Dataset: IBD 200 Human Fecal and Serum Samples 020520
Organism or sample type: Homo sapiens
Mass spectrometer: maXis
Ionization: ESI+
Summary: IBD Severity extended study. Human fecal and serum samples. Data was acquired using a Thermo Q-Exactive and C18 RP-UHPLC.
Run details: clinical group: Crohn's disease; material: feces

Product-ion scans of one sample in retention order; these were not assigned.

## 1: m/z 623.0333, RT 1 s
{"masses": [125.9920, 289.9432, 331.9563, 351.9572, 393.9696, 413.9752, 415.9698, 455.9858, 457.9808, 475.9932, 477.9900, 540.0065, 541.0080, 558.0159, 623.0316],
 "heights": [5, 5, 9, 7, 16, 11, 12, 18, 5, 16, 33, 95, 7, 28, 100]}

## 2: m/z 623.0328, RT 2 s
{"masses": [269.9361, 331.9543, 351.9604, 393.9723, 413.9758, 415.9744, 455.9883, 457.9843, 475.9926, 477.9882, 540.0057, 541.0092, 558.0187, 623.0320],
 "heights": [5, 7, 6, 15, 8, 10, 13, 5, 13, 36, 93, 9, 25, 100]}

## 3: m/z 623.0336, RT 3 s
{"masses": [289.9422, 331.9527, 351.9625, 353.9572, 393.9708, 413.9763, 415.9711, 455.9886, 457.9843, 475.9937, 477.9896, 540.0069, 541.0102, 558.0169, 559.0223, 623.0319],
 "heights": [4, 7, 7, 5, 16, 12, 10, 18, 4, 14, 30, 86, 10, 35, 4, 100]}

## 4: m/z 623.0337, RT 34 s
{"masses": [289.9420, 331.9532, 351.9584, 353.9512, 393.9692, 413.9733, 415.9733, 455.9876, 457.9807, 475.9937, 477.9880, 540.0062, 541.0086, 558.0174, 623.0306],
 "heights": [4, 9, 5, 4, 16, 9, 10, 10, 4, 15, 28, 85, 10, 20, 100]}

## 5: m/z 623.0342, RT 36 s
{"masses": [289.9456, 331.9547, 351.9633, 353.9529, 373.9647, 393.9700, 395.9663, 413.9771, 415.9724, 455.9842, 475.9966, 477.9887, 478.9885, 540.0062, 541.0098, 558.0172, 623.0314],
 "heights": [5, 6, 6, 4, 4, 12, 4, 10, 11, 12, 18, 33, 4, 90, 10, 26, 100]}

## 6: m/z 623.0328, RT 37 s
{"masses": [125.9918, 289.9426, 331.9522, 333.9491, 351.9609, 393.9691, 413.9790, 415.9710, 455.9875, 457.9857, 475.9961, 477.9900, 540.0059, 541.0090, 558.0176, 623.0326],
 "heights": [4, 4, 8, 4, 7, 14, 10, 9, 13, 3, 13, 34, 82, 10, 29, 100]}

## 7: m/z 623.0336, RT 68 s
{"masses": [289.9425, 291.9368, 309.9513, 331.9554, 351.9590, 393.9698, 413.9779, 415.9717, 455.9866, 457.9846, 475.9959, 477.9905, 540.0068, 541.0105, 558.0153, 623.0321],
 "heights": [4, 4, 4, 8, 6, 15, 6, 11, 13, 5, 17, 29, 89, 9, 28, 100]}

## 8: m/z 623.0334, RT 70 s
{"masses": [331.9538, 349.9668, 351.9608, 353.9553, 373.9668, 393.9691, 395.9683, 413.9759, 415.9744, 455.9866, 457.9818, 475.9954, 477.9905, 540.0061, 541.0098, 558.0154, 623.0326],
 "heights": [6, 4, 5, 4, 6, 15, 4, 8, 11, 14, 4, 16, 38, 77, 10, 31, 100]}

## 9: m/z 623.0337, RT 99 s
{"masses": [289.9435, 331.9526, 351.9575, 353.9536, 393.9705, 413.9756, 415.9734, 455.9860, 457.9870, 475.9944, 477.9905, 478.9915, 540.0058, 541.0073, 558.0155, 559.0206, 623.0311],
 "heights": [4, 6, 6, 4, 15, 9, 12, 16, 6, 16, 34, 5, 86, 10, 28, 5, 100]}

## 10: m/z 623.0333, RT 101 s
{"masses": [289.9441, 331.9546, 351.9597, 371.9695, 373.9651, 393.9700, 413.9784, 415.9730, 416.9554, 455.9897, 457.9817, 475.9904, 477.9904, 478.9904, 540.0078, 541.0103, 558.0167, 623.0320],
 "heights": [6, 7, 6, 3, 3, 16, 10, 10, 4, 15, 6, 18, 30, 4, 90, 9, 30, 100]}

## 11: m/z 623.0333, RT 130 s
{"masses": [331.9530, 351.9609, 353.9555, 393.9701, 413.9764, 415.9743, 455.9864, 457.9814, 475.9929, 477.9888, 540.0064, 541.0092, 558.0155, 623.0309],
 "heights": [7, 5, 6, 14, 8, 9, 17, 8, 14, 30, 84, 6, 28, 100]}

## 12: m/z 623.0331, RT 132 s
{"masses": [125.9914, 289.9449, 331.9533, 351.9597, 393.9704, 413.9788, 415.9713, 455.9862, 457.9846, 475.9955, 477.9894, 478.9832, 540.0058, 541.0087, 558.0162, 623.0311],
 "heights": [4, 4, 9, 8, 15, 8, 11, 11, 5, 16, 36, 5, 92, 8, 27, 100]}

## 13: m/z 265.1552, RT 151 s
{"masses": [83.0482, 123.0550, 123.0916, 124.0609, 125.0650, 137.0741, 147.0921, 156.0810, 165.1012, 166.1037, 171.0568, 177.0905, 201.1098, 205.1311, 265.1526],
 "heights": [6, 9, 51, 10, 4, 4, 17, 5, 100, 11, 4, 5, 4, 5, 36]}

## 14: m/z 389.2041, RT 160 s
{"masses": [84.0806, 110.0719, 112.9905, 138.0552, 146.0929, 156.0774, 157.0761, 180.0753, 186.0889, 197.1052, 198.1123, 208.0987, 225.1311, 237.1295, 256.0987, 369.1346, 371.2017, 389.2043],
 "heights": [5, 5, 5, 4, 24, 4, 4, 4, 8, 4, 4, 4, 4, 5, 4, 3, 4, 100]}

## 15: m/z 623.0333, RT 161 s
{"masses": [289.9400, 331.9548, 351.9582, 353.9560, 391.9752, 393.9697, 413.9752, 415.9729, 455.9857, 457.9842, 475.9941, 477.9898, 478.9781, 540.0052, 541.0089, 558.0162, 559.0176, 623.0329],
 "heights": [4, 8, 6, 5, 4, 15, 11, 10, 19, 5, 21, 39, 4, 98, 10, 28, 5, 100]}

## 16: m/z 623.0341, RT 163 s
{"masses": [289.9472, 331.9525, 351.9593, 393.9721, 413.9759, 415.9724, 455.9859, 457.9850, 475.9933, 477.9919, 478.9823, 540.0070, 541.0112, 558.0175, 623.0312],
 "heights": [4, 8, 6, 13, 9, 14, 14, 4, 19, 31, 4, 84, 8, 24, 100]}

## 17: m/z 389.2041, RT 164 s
{"masses": [70.0663, 86.0603, 87.0460, 94.0674, 98.0588, 100.0770, 101.0627, 112.0757, 116.0729, 117.0532, 134.0800, 146.0914, 168.0751, 179.0922, 193.1067, 196.0946, 197.1023, 198.1133, 199.0979, 224.1019, 226.1211, 244.1163, 261.1368, 272.1192, 297.1555, 371.1889, 372.1959, 389.2026],
 "heights": [3, 2, 3, 2, 3, 2, 2, 4, 2, 3, 2, 19, 2, 4, 2, 3, 6, 2, 2, 2, 2, 3, 2, 2, 2, 3, 2, 100]}

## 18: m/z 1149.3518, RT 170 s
{"masses": [138.0562, 168.0689, 186.0753, 204.0498, 205.0516, 214.0708, 344.0999, 362.0706, 363.0752, 529.1260, 547.0830, 547.1384, 548.1425, 549.1450],
 "heights": [17, 15, 21, 13, 3, 17, 18, 36, 7, 7, 4, 100, 27, 5]}

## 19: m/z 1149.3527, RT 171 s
{"masses": [138.0549, 168.0641, 186.0775, 204.0498, 214.0720, 228.0488, 344.0963, 362.0726, 529.1284, 530.1333, 547.1401, 548.1454, 549.1390, 657.1742],
 "heights": [18, 14, 11, 17, 11, 4, 19, 32, 9, 4, 100, 32, 5, 4]}

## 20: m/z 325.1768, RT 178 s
{"masses": [82.0653, 83.0491, 101.0576, 107.0612, 108.0433, 108.0633, 120.0805, 126.0510, 145.0768, 189.1016, 207.1123, 208.1127, 209.1135, 225.1248, 325.1729],
 "heights": [8, 10, 7, 15, 8, 3, 4, 3, 4, 21, 100, 12, 3, 6, 31]}

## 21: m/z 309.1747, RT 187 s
{"masses": [83.0503, 111.0552, 112.0369, 113.0697, 114.0673, 116.0710, 147.1281, 149.0727, 171.0959, 178.0962, 183.0374, 187.1081, 193.0975, 209.1284, 211.1087, 212.1105, 216.8423, 229.1347, 253.1139, 259.0451, 274.1112, 297.1094],
 "heights": [26, 22, 40, 22, 26, 38, 33, 23, 40, 25, 24, 30, 80, 36, 100, 28, 22, 24, 28, 21, 20, 35]}

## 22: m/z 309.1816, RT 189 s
{"masses": [72.0819, 84.0837, 100.0775, 101.0598, 105.0689, 106.0689, 108.0712, 109.0766, 110.0609, 111.0542, 112.0388, 115.0539, 118.0605, 120.0818, 121.0742, 123.0451, 134.0592, 136.0742, 147.0906, 148.0943, 149.0667, 162.1218, 191.1165, 193.0963, 209.1298, 210.1301, 211.1087, 309.1791],
 "heights": [6, 5, 5, 10, 6, 6, 7, 23, 5, 17, 15, 5, 7, 14, 21, 6, 7, 6, 61, 5, 12, 6, 22, 15, 100, 13, 18, 27]}

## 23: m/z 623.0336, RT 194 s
{"masses": [125.9907, 289.9451, 331.9526, 351.9576, 353.9586, 393.9714, 413.9775, 415.9736, 455.9866, 457.9780, 475.9937, 477.9898, 540.0068, 541.0117, 558.0164, 623.0323],
 "heights": [4, 5, 7, 6, 3, 23, 10, 8, 16, 4, 13, 34, 80, 11, 28, 100]}

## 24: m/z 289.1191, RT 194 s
{"masses": [84.0810, 94.0675, 117.0551, 118.0640, 129.0723, 130.0666, 139.0063, 142.0659, 143.0026, 143.0710, 144.0779, 146.0609, 154.0658, 155.0729, 156.0819, 167.0718, 168.0805, 169.0839, 170.0965, 171.0986, 180.0802, 182.0965, 183.0974, 208.0776, 212.0711, 226.0889, 254.0809],
 "heights": [5, 5, 5, 5, 4, 5, 6, 5, 5, 5, 8, 5, 11, 11, 13, 13, 31, 18, 100, 15, 21, 12, 6, 7, 7, 7, 5]}

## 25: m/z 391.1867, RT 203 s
{"masses": [58.9637, 70.0657, 173.0713, 187.0831, 202.1220, 215.0753, 227.1193, 229.0522, 245.1243, 249.1593, 273.1227, 274.1295, 291.1324, 374.1558, 391.1867],
 "heights": [4, 5, 11, 5, 4, 5, 6, 4, 6, 4, 81, 10, 19, 4, 100]}

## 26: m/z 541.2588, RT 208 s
{"masses": [70.0646, 84.0798, 86.0957, 89.0613, 110.0683, 111.0458, 120.0804, 129.0627, 130.0877, 133.0863, 136.0739, 149.0602, 243.1320, 267.1221, 277.1048, 283.1252, 288.1331, 307.0873, 335.1287, 375.0731, 377.1199, 415.1971, 461.2948, 538.1900, 538.2491, 539.2059, 539.2697, 541.2622],
 "heights": [11, 16, 10, 17, 9, 13, 11, 9, 9, 14, 11, 8, 11, 8, 10, 8, 7, 9, 8, 8, 8, 10, 16, 17, 11, 9, 30, 100]}

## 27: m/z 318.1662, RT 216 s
{"masses": [163.0327, 180.1013, 273.1729, 301.1574, 315.1548, 315.6580],
 "heights": [82, 100, 80, 85, 78, 82]}

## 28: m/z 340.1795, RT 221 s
{"masses": [101.0584, 126.0558, 164.0660, 182.0852, 183.0647, 183.0830, 279.1193, 281.1356, 311.1362, 337.6693],
 "heights": [54, 100, 75, 63, 74, 62, 61, 50, 55, 61]}

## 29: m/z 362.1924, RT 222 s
{"masses": [89.0583, 130.0673, 137.0442, 149.0586, 150.0643, 180.0689, 209.0734, 227.0755, 259.1401, 307.1132, 359.6889, 360.1867, 362.1923],
 "heights": [13, 11, 12, 14, 10, 11, 8, 8, 10, 9, 18, 21, 100]}

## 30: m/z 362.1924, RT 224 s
{"masses": [89.0607, 133.0851, 166.0874, 168.0962, 207.0867, 218.1251, 272.1269, 305.1341, 319.1517, 362.1917],
 "heights": [10, 9, 10, 9, 8, 10, 12, 9, 11, 100]}
